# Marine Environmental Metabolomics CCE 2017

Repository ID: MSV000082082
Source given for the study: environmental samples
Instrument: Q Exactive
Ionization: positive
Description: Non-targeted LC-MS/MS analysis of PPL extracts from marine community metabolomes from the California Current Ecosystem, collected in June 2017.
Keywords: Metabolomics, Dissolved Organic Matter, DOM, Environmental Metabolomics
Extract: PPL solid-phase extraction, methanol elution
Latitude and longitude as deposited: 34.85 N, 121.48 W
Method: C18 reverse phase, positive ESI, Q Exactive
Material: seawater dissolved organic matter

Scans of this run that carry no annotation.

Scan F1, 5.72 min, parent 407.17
407.1696 / 100, 389.1610 / 32, 343.1544 / 24, 329.1390 / 20
241.1228 / 19, 371.1491 / 19, 301.1429 / 18, 283.1326 / 18
361.1658 / 17, 297.1483 / 17, 227.1078 / 15, 325.1432 / 15
375.1476 / 15, 255.1381 / 15, 315.1588 / 15, 269.1174 / 14
311.1272 / 14, 211.1120 / 13, 225.1276 / 13, 157.1012 / 13
171.1171 / 13, 119.0857 / 13, 287.1278 / 13, 265.1228 / 13
269.1536 / 13, 347.1504 / 12, 199.1118 / 12, 185.0968 / 12

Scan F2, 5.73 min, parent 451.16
419.1313 / 100, 433.1973 / 84, 373.1248 / 73, 327.1228 / 70
447.3475 / 67, 355.1544 / 63, 253.1228 / 62, 433.1358 / 62
229.1224 / 62, 241.1221 / 60, 267.1022 / 57, 239.1076 / 57
299.1279 / 57, 387.1880 / 56, 415.1831 / 56, 199.1114 / 55
327.1591 / 55, 175.0754 / 54, 95.0495 / 54, 309.1484 / 54
267.1363 / 54, 387.1372 / 54, 401.1173 / 52, 225.1287 / 52
415.1276 / 52, 391.1332 / 52, 345.1335 / 52, 337.1429 / 51

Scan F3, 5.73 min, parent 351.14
351.1433 / 100, 333.1703 / 31, 287.1280 / 30, 333.1331 / 30
305.1383 / 29, 245.1166 / 26, 259.1328 / 21, 315.1589 / 21
157.1013 / 20, 227.1071 / 20, 185.0960 / 20, 273.1127 / 19
291.1230 / 19, 287.1639 / 19, 199.1121 / 19, 171.1170 / 17
315.1225 / 17, 217.1225 / 16, 255.1020 / 16, 145.1013 / 16
231.1013 / 16, 187.1120 / 15, 213.0914 / 15, 273.1489 / 15
241.1219 / 15, 159.1172 / 15, 203.1066 / 14, 173.0963 / 14

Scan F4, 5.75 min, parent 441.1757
345.1339 / 100, 299.1282 / 88, 317.1387 / 87, 363.1468 / 86
203.1069 / 83, 423.1647 / 79, 257.1171 / 78, 391.1382 / 70
331.1182 / 70, 303.1224 / 70, 285.1124 / 67, 243.1018 / 67
377.1655 / 66, 213.0929 / 66, 359.1496 / 66, 327.1223 / 62
121.0650 / 60, 189.0906 / 60, 217.0861 / 57, 373.1288 / 56
405.1486 / 56, 105.0699 / 56, 175.0754 / 56, 229.0860 / 56
83.0494 / 55, 135.0806 / 55, 331.1548 / 55, 157.1015 / 55

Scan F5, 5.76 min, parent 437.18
401.1601 / 100, 419.1716 / 100, 373.1661 / 99, 341.1386 / 96
313.1430 / 95, 253.1231 / 84, 299.1276 / 83, 405.1616 / 77
359.1485 / 75, 355.1541 / 72, 109.0648 / 70, 281.1169 / 67
271.1328 / 67, 135.0803 / 65, 227.1068 / 65, 229.1223 / 64
327.1566 / 64, 331.1534 / 63, 199.1119 / 63, 285.1123 / 61
295.1322 / 61, 267.1385 / 60, 161.0962 / 58, 285.1443 / 57
327.1233 / 57, 323.1273 / 57, 257.1176 / 57, 391.1803 / 56

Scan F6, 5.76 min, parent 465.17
447.1588 / 100, 433.1511 / 99, 447.3497 / 95, 401.1559 / 87
253.1225 / 78, 419.1693 / 76, 355.1552 / 75, 295.1318 / 72
107.0857 / 72, 387.1451 / 71, 327.1237 / 71, 105.0699 / 69
211.1120 / 69, 135.0805 / 67, 429.1522 / 67, 199.1119 / 64
83.0494 / 63, 341.1389 / 62, 109.0649 / 62, 323.1637 / 61
369.1700 / 61, 383.1490 / 61, 267.1372 / 58, 95.0492 / 57
285.1495 / 56, 159.0808 / 56, 163.0757 / 55, 415.1410 / 54

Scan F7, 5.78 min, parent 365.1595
365.1598 / 100, 301.1431 / 49, 347.1497 / 46, 287.1277 / 34
319.1545 / 33, 241.1221 / 31, 329.1385 / 29, 213.1276 / 29
259.1323 / 27, 227.1071 / 26, 273.1487 / 25, 157.1012 / 24
199.1119 / 23, 171.1172 / 23, 283.1327 / 23, 305.1391 / 23
173.0961 / 23, 329.1749 / 21, 255.1377 / 20, 269.1172 / 20
245.1167 / 20, 231.1380 / 20, 333.1370 / 19, 185.0962 / 19
119.0856 / 18, 347.1870 / 18, 215.1075 / 18, 143.0858 / 18

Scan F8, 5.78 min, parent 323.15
323.1495 / 100, 259.1330 / 59, 305.1382 / 58, 277.1434 / 49
217.1226 / 47, 287.1276 / 40, 245.1169 / 39, 231.1378 / 39
171.1171 / 34, 203.1071 / 32, 199.1119 / 29, 263.1287 / 29
185.0964 / 28, 175.1121 / 27, 159.1169 / 27, 189.0913 / 25
157.1013 / 25, 173.0965 / 25, 119.0858 / 24, 305.1750 / 24
241.1229 / 24, 217.0858 / 23, 143.0857 / 23, 145.1012 / 23
231.1012 / 23, 159.0806 / 23, 161.0962 / 22, 287.1634 / 21

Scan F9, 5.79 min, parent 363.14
363.1430 / 100, 345.1709 / 29, 345.1334 / 25, 299.1636 / 24
271.1324 / 20, 327.1591 / 19, 317.1389 / 18, 211.1122 / 16
229.1225 / 16, 257.1159 / 15, 285.1122 / 14, 157.1013 / 14
239.1072 / 14, 317.1751 / 14, 299.1273 / 13, 171.1167 / 13
215.1071 / 13, 257.1538 / 13, 243.1379 / 12, 303.1234 / 12
183.1169 / 12, 243.1013 / 12, 327.1223 / 12, 331.1205 / 12
225.1282 / 11, 285.1484 / 11, 201.0904 / 11, 281.1532 / 11

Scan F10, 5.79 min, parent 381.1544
381.1529 / 100, 363.1441 / 43, 317.1384 / 37, 285.1121 / 32
257.1174 / 31, 345.1332 / 31, 303.1227 / 30, 275.1276 / 30
229.1223 / 29, 215.1075 / 28, 335.1495 / 27, 271.1327 / 25
289.1436 / 22, 243.1382 / 22, 261.1120 / 22, 321.1347 / 21
345.1704 / 21, 349.1274 / 20, 331.1176 / 20, 299.1278 / 19
171.1170 / 19, 187.1116 / 19, 243.1012 / 19, 363.1815 / 18
173.0964 / 18, 199.1120 / 18, 299.1637 / 18, 203.1064 / 18

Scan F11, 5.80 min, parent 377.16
377.1602 / 100, 359.1499 / 32, 313.1431 / 24, 331.1545 / 23
271.1331 / 20, 253.1231 / 17, 299.1283 / 16, 285.1486 / 16
341.1373 / 16, 211.1120 / 15, 225.1275 / 14, 267.1380 / 14
229.1221 / 14, 295.1326 / 14, 317.1400 / 13, 157.1015 / 12
239.1433 / 12, 199.1116 / 12, 257.1170 / 12, 281.1169 / 12
183.1171 / 12, 197.0959 / 12, 239.1075 / 11, 341.1743 / 11
243.1376 / 11, 171.1168 / 11, 359.1888 / 11, 227.1075 / 10

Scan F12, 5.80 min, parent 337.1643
337.1650 / 100, 319.1545 / 89, 273.1486 / 65, 301.1431 / 46
231.1375 / 45, 291.1588 / 45, 231.1012 / 45, 259.1329 / 42
217.0860 / 42, 173.0964 / 39, 217.1227 / 38, 145.1012 / 38
319.1175 / 38, 245.1531 / 37, 171.1170 / 37, 203.1068 / 37
213.1274 / 36, 187.1120 / 35, 213.0916 / 33, 199.1120 / 33
255.1379 / 32, 291.1229 / 32, 273.1130 / 31, 189.0906 / 30
259.0966 / 30, 185.1326 / 29, 241.1224 / 29, 159.1169 / 28

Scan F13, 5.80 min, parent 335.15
335.1490 / 100, 289.1433 / 44, 317.1391 / 44, 271.1330 / 36
229.1217 / 30, 243.1374 / 30, 299.1279 / 23, 275.1292 / 23
257.1161 / 22, 187.1118 / 22, 173.0964 / 21, 215.1069 / 20
183.1166 / 20, 157.1014 / 20, 317.1755 / 19, 171.1168 / 19
159.1169 / 19, 271.1688 / 19, 119.0858 / 18, 225.1274 / 18
201.1271 / 18, 299.1637 / 18, 211.1121 / 17, 201.0912 / 17
143.0857 / 17, 145.1012 / 16, 185.1328 / 16, 169.1015 / 15

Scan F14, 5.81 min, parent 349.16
331.1548 / 100, 285.1487 / 86, 303.1586 / 70, 229.1228 / 60
243.1381 / 59, 313.1434 / 58, 289.1436 / 55, 157.1015 / 49
215.1069 / 47, 257.1533 / 45, 173.0958 / 43, 225.1283 / 43
171.1170 / 43, 271.1330 / 43, 331.1176 / 39, 145.1012 / 38
285.1130 / 38, 303.1225 / 37, 197.1328 / 37, 243.1015 / 36
199.1120 / 35, 187.1118 / 35, 257.1164 / 35, 161.0962 / 34
211.1114 / 33, 183.1172 / 33, 289.1084 / 32, 201.0911 / 32

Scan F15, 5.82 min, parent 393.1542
393.1534 / 100, 375.1438 / 31, 329.1382 / 23, 315.1226 / 20
347.1493 / 20, 287.1275 / 19, 269.1171 / 19, 301.1433 / 18
375.1825 / 16, 227.1068 / 16, 357.1706 / 15, 329.1754 / 15
283.1325 / 14, 333.1335 / 14, 357.1330 / 14, 241.1220 / 14
255.1009 / 13, 361.1287 / 13, 157.1013 / 12, 199.1119 / 12
173.0960 / 11, 269.1509 / 11, 215.1068 / 11, 255.1382 / 11
213.1275 / 11, 259.1317 / 11, 297.1482 / 11, 257.1546 / 10

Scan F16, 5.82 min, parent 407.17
407.1699 / 100, 389.1582 / 38, 343.1551 / 37, 283.1325 / 30
361.1654 / 25, 329.1391 / 22, 311.1270 / 22, 297.1481 / 21
255.1381 / 20, 315.1589 / 20, 269.1174 / 20, 241.1232 / 20
371.1474 / 19, 301.1434 / 18, 227.1071 / 18, 265.1218 / 18
325.1421 / 18, 173.0963 / 18, 255.1016 / 17, 199.1122 / 17
287.1277 / 16, 109.0650 / 16, 375.1470 / 16, 171.1169 / 16
297.1121 / 15, 157.1012 / 15, 315.1230 / 15, 119.0855 / 15

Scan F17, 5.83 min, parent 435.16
435.1647 / 100, 417.1456 / 15, 417.2043 / 14, 357.1350 / 13
389.1583 / 12, 371.1892 / 11, 325.1439 / 11, 283.1325 / 10
371.1471 / 10, 403.1371 / 9, 265.1234 / 9, 375.1423 / 9
297.1478 / 9, 343.1552 / 9, 399.1365 / 8, 171.1172 / 8
311.1280 / 8, 269.1179 / 8, 157.1017 / 8, 227.1077 / 8
267.1377 / 8, 223.1122 / 8, 329.1391 / 8, 173.0968 / 7
109.0649 / 7, 199.1122 / 7, 353.1758 / 7, 339.1599 / 7

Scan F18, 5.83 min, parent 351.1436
351.1428 / 100, 305.1380 / 37, 333.1334 / 35, 287.1279 / 32
315.1587 / 27, 333.1701 / 26, 245.1169 / 22, 259.1331 / 22
157.1012 / 22, 227.1071 / 21, 273.1122 / 20, 217.1228 / 19
171.1170 / 19, 185.0966 / 19, 199.1124 / 18, 203.1067 / 18
291.1230 / 18, 241.1227 / 18, 213.1275 / 17, 287.1638 / 17
231.1014 / 17, 187.1119 / 17, 159.1169 / 17, 145.1012 / 16
273.1485 / 16, 315.1223 / 16, 159.0808 / 16, 305.1747 / 15

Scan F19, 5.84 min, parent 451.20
451.2052 / 100, 369.1702 / 44, 433.1974 / 44, 327.1232 / 44
309.1478 / 44, 295.1325 / 43, 433.1479 / 43, 373.1247 / 42
447.3487 / 42, 215.1075 / 40, 281.1208 / 39, 415.1813 / 38
387.1880 / 38, 327.1597 / 37, 119.0856 / 37, 173.0965 / 37
355.1165 / 37, 281.1479 / 37, 313.1064 / 37, 109.0651 / 36
267.1016 / 35, 313.1430 / 35, 341.1382 / 35, 253.1227 / 34
355.1537 / 34, 201.0911 / 33, 239.1074 / 33, 387.1436 / 32

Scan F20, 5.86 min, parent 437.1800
419.1725 / 100, 313.1435 / 82, 341.1389 / 79, 373.1663 / 70
359.1501 / 70, 267.1381 / 63, 295.1326 / 57, 405.1606 / 57
211.1125 / 55, 391.1781 / 54, 401.1587 / 52, 253.1235 / 52
355.1545 / 50, 327.1603 / 50, 285.1487 / 47, 271.1333 / 47
119.0853 / 46, 281.1167 / 44, 135.0806 / 44, 327.1234 / 44
299.1278 / 44, 213.0915 / 43, 331.1537 / 43, 201.0902 / 42
323.1277 / 41, 285.1126 / 41, 239.1082 / 40, 163.0754 / 40

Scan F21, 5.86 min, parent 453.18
453.1762 / 100, 357.1354 / 21, 329.1400 / 21, 375.1425 / 20
311.1288 / 18, 403.1360 / 18, 297.1494 / 17, 435.1632 / 17
389.1591 / 17, 241.1226 / 16, 109.0649 / 16, 227.1080 / 16
315.1234 / 15, 283.1333 / 14, 407.1734 / 14, 269.1183 / 14
185.0962 / 13, 255.1016 / 13, 447.3496 / 13, 285.1499 / 13
135.0804 / 13, 343.1506 / 13, 421.1472 / 12, 301.1456 / 12
215.1077 / 12, 371.1503 / 12, 197.0971 / 12, 189.0918 / 12

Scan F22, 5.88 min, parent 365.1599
365.1597 / 100, 347.1497 / 47, 301.1428 / 41, 329.1378 / 39
287.1273 / 33, 241.1227 / 32, 319.1539 / 32, 255.1379 / 29
227.1073 / 28, 259.1324 / 28, 213.1276 / 27, 305.1385 / 26
269.1171 / 24, 245.1166 / 23, 157.1015 / 22, 171.1167 / 21
185.0964 / 21, 173.0960 / 21, 217.1223 / 21, 199.1118 / 21
283.1325 / 20, 273.1483 / 20, 333.1357 / 20, 329.1758 / 19
187.1116 / 19, 203.1068 / 19, 189.0904 / 18, 231.1013 / 18

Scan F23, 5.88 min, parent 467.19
371.1504 / 100, 449.1841 / 93, 325.1439 / 91, 329.1382 / 88
447.3476 / 84, 431.1663 / 83, 385.1643 / 79, 343.1501 / 77
173.0958 / 73, 283.1326 / 73, 343.1181 / 72, 95.0493 / 72
227.1075 / 69, 107.0856 / 68, 403.1751 / 67, 287.1275 / 66
311.1266 / 65, 353.1391 / 65, 257.1175 / 64, 225.1282 / 63
315.1226 / 62, 389.1609 / 62, 109.0649 / 61, 435.1698 / 60
265.1228 / 58, 161.0963 / 58, 239.1066 / 57, 413.1582 / 56

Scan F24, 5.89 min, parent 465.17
465.1751 / 100, 387.1412 / 17, 447.1568 / 15, 433.1505 / 15
369.1305 / 14, 295.1329 / 13, 239.1076 / 13, 419.1696 / 12
313.1436 / 12, 401.1555 / 12, 447.3443 / 12, 429.1550 / 11
309.1122 / 11, 369.1757 / 11, 283.1330 / 11, 341.1759 / 11
327.1241 / 10, 299.1286 / 10, 107.0859 / 10, 105.0701 / 10
341.1396 / 10, 355.1562 / 10, 197.0970 / 10, 187.1124 / 10
225.1279 / 10, 359.1507 / 9, 121.1014 / 9, 173.0968 / 9

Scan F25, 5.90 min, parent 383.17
319.1545 / 100, 287.1277 / 96, 305.1378 / 94, 259.1331 / 92
365.1602 / 90, 347.1487 / 86, 383.1756 / 80, 301.1430 / 77
245.1173 / 75, 231.1016 / 68, 241.1223 / 68, 273.1463 / 64
231.1375 / 63, 171.1171 / 57, 217.1218 / 55, 227.1077 / 55
333.1331 / 55, 273.1121 / 54, 199.1113 / 54, 173.0959 / 51
185.0964 / 51, 133.1014 / 50, 329.1386 / 49, 351.1459 / 49
217.0866 / 48, 201.0912 / 47, 157.1017 / 46, 337.1630 / 45

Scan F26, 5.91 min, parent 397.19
273.1124 / 100, 301.1430 / 94, 231.1019 / 92, 259.0963 / 91
361.1657 / 90, 319.1174 / 86, 315.1591 / 85, 227.1083 / 84
379.1323 / 82, 333.1701 / 82, 365.1237 / 81, 259.1328 / 78
287.1278 / 76, 301.1061 / 76, 189.0909 / 76, 203.1064 / 75
245.1166 / 74, 241.1232 / 74, 319.1544 / 72, 173.0963 / 71
291.1227 / 70, 187.1121 / 70, 333.1331 / 68, 229.1227 / 67
215.1070 / 67, 347.1139 / 67, 351.1447 / 66, 161.0964 / 65

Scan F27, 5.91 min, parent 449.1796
431.1698 / 100, 371.1484 / 66, 385.1665 / 62, 353.1384 / 56
403.1795 / 54, 325.1438 / 54, 413.1557 / 52, 447.3494 / 50
145.1016 / 48, 311.1269 / 48, 417.1588 / 48, 119.0854 / 47
173.0964 / 46, 329.1377 / 46, 389.1604 / 46, 223.1126 / 44
211.1118 / 44, 253.1221 / 43, 203.1068 / 43, 157.1016 / 43
343.1552 / 42, 367.1538 / 40, 169.1011 / 40, 271.1330 / 39
197.0967 / 39, 297.1482 / 38, 171.1168 / 38, 225.1281 / 38

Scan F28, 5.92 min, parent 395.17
395.1694 / 100, 377.1588 / 66, 331.1541 / 60, 299.1275 / 49
317.1387 / 47, 271.1327 / 43, 313.1431 / 42, 359.1494 / 40
229.1225 / 38, 349.1652 / 36, 289.1433 / 36, 211.1121 / 34
257.1171 / 32, 225.1280 / 32, 243.1376 / 32, 345.1346 / 31
215.1068 / 30, 363.1457 / 29, 239.1074 / 28, 285.1479 / 28
243.1017 / 28, 253.1223 / 27, 303.1569 / 26, 173.0963 / 26
201.0913 / 26, 109.0650 / 26, 157.1017 / 25, 303.1234 / 25

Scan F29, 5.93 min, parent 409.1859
345.1677 / 100, 391.1294 / 93, 313.1405 / 91, 299.1250 / 87
285.1451 / 85, 331.1149 / 84, 391.1733 / 83, 327.1562 / 82
373.1651 / 80, 199.1121 / 77, 271.0967 / 77, 271.1304 / 74
285.1092 / 72, 257.1173 / 72, 349.1253 / 70, 317.1364 / 70
229.1227 / 69, 215.1071 / 68, 243.1379 / 67, 331.1522 / 67
409.1804 / 66, 239.1070 / 66, 171.1167 / 66, 363.1433 / 62
377.1184 / 62, 313.1043 / 62, 243.1013 / 62, 225.1279 / 61

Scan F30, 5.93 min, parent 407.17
407.1694 / 100, 389.1596 / 31, 329.1386 / 28, 343.1547 / 26
361.1657 / 20, 375.1468 / 20, 241.1225 / 19, 283.1327 / 18
311.1274 / 18, 255.1375 / 18, 371.1462 / 17, 297.1484 / 16
269.1176 / 16, 301.1433 / 15, 109.0649 / 14, 227.1079 / 14
183.1169 / 13, 315.1591 / 13, 347.1505 / 13, 213.1275 / 13
325.1429 / 13, 171.1170 / 12, 131.0859 / 12, 237.1287 / 12
123.0807 / 12, 215.1072 / 11, 325.1801 / 11, 159.0809 / 11

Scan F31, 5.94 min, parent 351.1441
351.1430 / 100, 333.1696 / 39, 305.1380 / 34, 333.1331 / 33
259.1334 / 29, 273.1124 / 28, 171.1170 / 26, 287.1276 / 26
245.1173 / 25, 157.1016 / 25, 315.1588 / 25, 287.1638 / 25
291.1234 / 23, 173.0963 / 23, 231.1376 / 23, 199.1119 / 22
231.1021 / 21, 227.1072 / 20, 273.1485 / 20, 213.0918 / 20
241.1221 / 20, 203.1065 / 19, 217.1221 / 19, 319.1191 / 19
145.1014 / 18, 185.0965 / 18, 305.1742 / 18, 187.1116 / 18

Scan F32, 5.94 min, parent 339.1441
339.1418 / 100, 233.1170 / 30, 261.1122 / 30, 321.1332 / 27
215.1073 / 27, 201.0912 / 24, 187.1119 / 24, 275.1279 / 23
219.1020 / 23, 279.1229 / 21, 173.0963 / 21, 145.1014 / 21
321.1703 / 20, 293.1382 / 20, 243.1013 / 18, 303.1587 / 18
159.1171 / 18, 205.1223 / 17, 175.1118 / 17, 303.1223 / 17
289.1069 / 16, 171.1171 / 16, 159.0805 / 16, 229.1225 / 16
307.1171 / 16, 133.1014 / 15, 275.1639 / 15, 247.0959 / 15

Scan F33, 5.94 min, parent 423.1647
423.1644 / 100, 345.1342 / 27, 405.1479 / 27, 391.1418 / 24
299.1282 / 22, 327.1234 / 20, 285.1128 / 20, 257.1175 / 20
239.1074 / 19, 373.1270 / 19, 359.1459 / 19, 377.1581 / 18
229.1216 / 17, 387.1865 / 17, 271.1332 / 17, 313.1436 / 17
281.1174 / 17, 363.1441 / 16, 243.1387 / 16, 211.1116 / 16
341.1759 / 16, 253.1230 / 15, 331.1161 / 15, 387.1373 / 15
215.1068 / 15, 359.1899 / 14, 199.1117 / 14, 331.1576 / 14

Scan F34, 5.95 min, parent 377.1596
377.1590 / 100, 359.1496 / 27, 331.1544 / 25, 313.1435 / 22
299.1282 / 16, 271.1331 / 16, 285.1489 / 15, 253.1233 / 14
267.1384 / 14, 317.1395 / 14, 341.1385 / 14, 211.1122 / 12
243.1381 / 12, 345.1336 / 12, 225.1284 / 11, 157.1012 / 11
171.1168 / 10, 257.1171 / 10, 187.1117 / 10, 239.1431 / 10
341.1750 / 10, 197.1332 / 10, 359.1879 / 9, 215.1059 / 9
145.1015 / 9, 183.1168 / 9, 119.0856 / 9, 285.1134 / 9

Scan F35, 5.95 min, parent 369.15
369.1489 / 100, 291.1227 / 91, 245.1170 / 84, 273.1122 / 78
231.1018 / 73, 305.1377 / 73, 351.1441 / 69, 203.1068 / 69
319.1173 / 62, 337.1272 / 59, 217.1231 / 54, 333.1329 / 52
259.1326 / 51, 323.1469 / 51, 189.0910 / 50, 199.1119 / 49
227.1073 / 48, 157.1011 / 47, 231.1375 / 47, 277.1078 / 47
287.1276 / 45, 259.0973 / 44, 263.1261 / 43, 217.0863 / 40
213.0921 / 40, 187.1116 / 40, 145.1014 / 39, 109.0647 / 38

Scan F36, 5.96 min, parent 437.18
419.1727 / 100, 373.1664 / 99, 401.1556 / 99, 341.1388 / 92
299.1281 / 86, 359.1494 / 80, 313.1429 / 79, 271.1323 / 71
295.1327 / 68, 281.1166 / 66, 285.1485 / 66, 243.1010 / 66
211.1133 / 66, 253.1223 / 66, 267.1378 / 65, 355.1541 / 64
215.1069 / 64, 225.1283 / 63, 405.1622 / 63, 173.0963 / 63
327.1251 / 62, 377.1638 / 59, 241.1225 / 59, 285.1122 / 58
157.1019 / 57, 327.1553 / 57, 387.1462 / 55, 213.0912 / 55

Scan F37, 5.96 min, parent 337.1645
337.1653 / 100, 319.1541 / 76, 273.1483 / 68, 301.1428 / 48
231.1372 / 47, 259.1328 / 47, 291.1592 / 47, 231.1010 / 43
319.1205 / 37, 245.1156 / 36, 171.1172 / 36, 241.1222 / 35
259.0968 / 35, 157.1014 / 35, 199.1119 / 35, 245.1541 / 34
203.1067 / 33, 217.1228 / 33, 291.1227 / 33, 213.1276 / 33
277.1440 / 32, 145.1015 / 32, 159.1171 / 32, 173.0962 / 31
277.1092 / 30, 189.0910 / 29, 255.1380 / 28, 295.1282 / 28

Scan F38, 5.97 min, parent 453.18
453.1770 / 100, 375.1409 / 26, 447.3473 / 26, 417.1494 / 22
343.1550 / 22, 297.1121 / 21, 311.1271 / 21, 227.1071 / 21
435.1620 / 21, 315.1222 / 20, 109.0650 / 20, 357.1330 / 20
329.1377 / 20, 157.1012 / 19, 389.1602 / 18, 283.1324 / 18
301.1424 / 18, 421.1466 / 17, 371.1462 / 16, 269.1172 / 16
105.0700 / 16, 123.0804 / 16, 95.0493 / 16, 357.1703 / 16
231.1016 / 16, 271.1328 / 16, 241.1225 / 15, 311.1631 / 15

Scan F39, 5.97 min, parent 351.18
351.1807 / 100, 333.1330 / 84, 305.1380 / 83, 287.1281 / 77
273.1122 / 74, 245.1167 / 72, 333.1707 / 70, 315.1590 / 68
287.1639 / 64, 227.1074 / 61, 199.1120 / 61, 273.1486 / 59
259.1335 / 58, 217.1227 / 58, 157.1016 / 53, 241.1228 / 53
159.1167 / 51, 291.1234 / 49, 269.1536 / 47, 185.0963 / 46
213.0912 / 45, 231.1013 / 45, 171.1169 / 44, 213.1269 / 44
305.1748 / 43, 145.1012 / 43, 203.1062 / 43, 187.1114 / 42

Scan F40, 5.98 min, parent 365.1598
365.1597 / 100, 347.1503 / 48, 301.1435 / 41, 319.1542 / 36
241.1227 / 34, 259.1329 / 33, 287.1279 / 30, 199.1117 / 29
329.1383 / 25, 255.1383 / 25, 273.1486 / 24, 269.1173 / 23
305.1385 / 22, 171.1169 / 22, 157.1015 / 22, 245.1169 / 22
283.1325 / 21, 213.1272 / 21, 227.1080 / 20, 347.1867 / 20
119.0855 / 19, 273.1158 / 19, 333.1371 / 18, 329.1745 / 18
213.0918 / 18, 185.0959 / 18, 217.1221 / 17, 187.1122 / 17

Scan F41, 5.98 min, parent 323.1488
323.1484 / 100, 305.1379 / 62, 217.1225 / 54, 259.1329 / 49
245.1179 / 46, 277.1432 / 38, 203.1064 / 34, 231.1378 / 33
287.1276 / 32, 157.1013 / 32, 199.1120 / 31, 171.1170 / 29
189.0909 / 29, 159.1171 / 29, 189.1274 / 28, 109.0650 / 28
305.1744 / 25, 119.0855 / 25, 147.0803 / 25, 145.1014 / 24
231.1012 / 23, 185.0967 / 22, 161.0965 / 22, 263.1282 / 22
173.0967 / 22, 95.0493 / 21, 159.0806 / 21, 175.1120 / 21

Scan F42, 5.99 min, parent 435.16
435.1637 / 100, 417.1458 / 15, 417.1941 / 12, 371.1475 / 12
311.1276 / 11, 357.1339 / 10, 325.1429 / 10, 389.1564 / 9
173.0959 / 9, 283.1327 / 9, 399.1856 / 9, 403.1387 / 9
329.1385 / 9, 339.1597 / 9, 157.1016 / 8, 297.1479 / 8
269.1180 / 8, 353.1394 / 8, 119.0855 / 8, 357.1721 / 8
371.1926 / 8, 343.1561 / 8, 107.0855 / 7, 255.1378 / 7
185.0963 / 7, 225.1278 / 7, 199.1116 / 7, 251.1437 / 7

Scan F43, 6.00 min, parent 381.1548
381.1532 / 100, 303.1224 / 35, 317.1386 / 32, 257.1176 / 31
363.1444 / 31, 229.1225 / 31, 215.1071 / 28, 271.1327 / 26
363.1811 / 25, 243.1016 / 24, 173.0961 / 24, 285.1122 / 23
345.1336 / 23, 275.1276 / 22, 345.1708 / 22, 331.1177 / 21
303.1585 / 21, 317.1746 / 20, 157.1013 / 20, 349.1288 / 20
321.1339 / 20, 201.0918 / 20, 289.1437 / 19, 217.1228 / 19
335.1487 / 19, 159.0807 / 19, 199.1123 / 18, 285.1487 / 18

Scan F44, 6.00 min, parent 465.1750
465.1726 / 100, 89.0598 / 26, 133.0860 / 18, 447.3469 / 17
447.1581 / 15, 341.1381 / 14, 433.1486 / 14, 369.1310 / 11
387.1426 / 11, 313.1421 / 10, 171.1166 / 10, 159.0804 / 10
401.1589 / 10, 161.0961 / 10, 119.0855 / 10, 281.1164 / 9
95.0491 / 9, 253.1218 / 9, 107.0855 / 9, 295.1319 / 9
239.1064 / 9, 83.0492 / 9, 211.1116 / 9, 123.0807 / 9
355.1530 / 9, 185.0964 / 9, 265.1212 / 9, 105.0697 / 9

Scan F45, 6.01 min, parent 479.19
479.1953 / 100, 461.1825 / 26, 447.1711 / 20, 415.1766 / 19
295.1320 / 18, 401.1616 / 17, 447.3472 / 17, 119.0856 / 17
123.0807 / 15, 203.1070 / 15, 163.0755 / 15, 239.1066 / 15
309.1476 / 15, 355.1544 / 15, 337.1428 / 14, 267.1376 / 14
177.0910 / 14, 369.1339 / 13, 161.0963 / 13, 93.0700 / 12
95.0492 / 12, 383.1512 / 12, 109.0648 / 12, 145.1014 / 12
433.1877 / 12, 241.1226 / 12, 105.0700 / 12, 229.1229 / 12

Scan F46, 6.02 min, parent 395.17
395.1696 / 100, 377.1597 / 56, 331.1541 / 50, 271.1326 / 47
359.1494 / 46, 317.1384 / 43, 299.1277 / 39, 285.1482 / 36
313.1429 / 35, 229.1223 / 34, 345.1335 / 33, 257.1172 / 32
243.1387 / 31, 289.1435 / 30, 303.1585 / 29, 349.1660 / 27
211.1123 / 27, 363.1478 / 27, 187.1120 / 27, 225.1279 / 26
335.1493 / 26, 173.0962 / 26, 215.1066 / 26, 239.1070 / 26
285.1124 / 25, 243.1011 / 24, 275.1276 / 22, 197.0959 / 22

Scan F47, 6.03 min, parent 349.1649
349.1653 / 100, 331.1544 / 69, 303.1588 / 53, 285.1487 / 49
243.1384 / 38, 257.1538 / 31, 271.1330 / 31, 313.1432 / 29
229.1229 / 27, 289.1440 / 27, 157.1012 / 26, 215.1075 / 25
243.1007 / 23, 197.1328 / 22, 201.0915 / 22, 331.1172 / 22
171.1173 / 20, 225.1282 / 20, 173.0965 / 20, 183.1169 / 20
119.0859 / 20, 145.1015 / 19, 303.1227 / 19, 267.1381 / 18
253.1220 / 18, 211.1125 / 18, 257.1176 / 18, 317.1428 / 17

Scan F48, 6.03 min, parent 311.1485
311.1476 / 100, 233.1176 / 99, 293.1378 / 91, 247.1329 / 68
187.1121 / 63, 219.1018 / 60, 191.1067 / 58, 205.1226 / 56
173.0962 / 56, 215.1071 / 55, 265.1435 / 49, 275.1273 / 47
159.1175 / 46, 219.1377 / 45, 279.1227 / 45, 145.1015 / 45
261.1123 / 45, 251.1271 / 36, 229.1225 / 36, 163.0754 / 36
133.1016 / 35, 177.0912 / 35, 205.0862 / 35, 159.0808 / 34
201.0914 / 33, 135.0804 / 33, 119.0855 / 32, 105.0701 / 32

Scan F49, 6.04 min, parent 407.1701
407.1698 / 100, 389.1596 / 26, 343.1550 / 25, 329.1388 / 23
283.1329 / 22, 241.1227 / 18, 301.1430 / 18, 361.1658 / 17
315.1591 / 17, 371.1461 / 16, 311.1270 / 15, 255.1379 / 15
297.1484 / 14, 269.1531 / 14, 269.1174 / 14, 199.1120 / 13
325.1430 / 13, 287.1277 / 13, 347.1503 / 12, 157.1015 / 12
119.0856 / 12, 171.1170 / 12, 325.1807 / 12, 183.1167 / 11
213.1271 / 11, 375.1126 / 11, 195.1169 / 11, 255.1014 / 11

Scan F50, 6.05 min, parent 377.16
377.1595 / 100, 359.1498 / 31, 331.1544 / 24, 313.1435 / 23
299.1281 / 20, 271.1332 / 19, 225.1277 / 17, 285.1490 / 15
211.1124 / 15, 257.1176 / 14, 243.1378 / 14, 253.1226 / 14
313.1800 / 14, 157.1016 / 14, 317.1394 / 14, 341.1404 / 13
229.1218 / 13, 199.1124 / 13, 267.1376 / 12, 173.0963 / 12
345.1371 / 12, 359.1870 / 12, 299.1646 / 12, 239.1069 / 12
107.0858 / 12, 281.1171 / 12, 239.1430 / 11, 183.1165 / 11

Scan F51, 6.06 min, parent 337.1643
337.1651 / 100, 319.1544 / 84, 273.1487 / 66, 291.1591 / 53
231.1382 / 49, 259.1329 / 47, 301.1429 / 47, 213.1277 / 42
203.1070 / 41, 245.1537 / 41, 231.1017 / 38, 171.1171 / 37
277.1437 / 37, 291.1226 / 35, 159.1169 / 35, 189.0913 / 34
245.1168 / 33, 157.1012 / 33, 187.1120 / 33, 217.1223 / 33
185.1326 / 33, 145.1013 / 33, 173.0963 / 33, 319.1168 / 32
217.0872 / 31, 175.1119 / 31, 255.1388 / 31, 161.0965 / 30
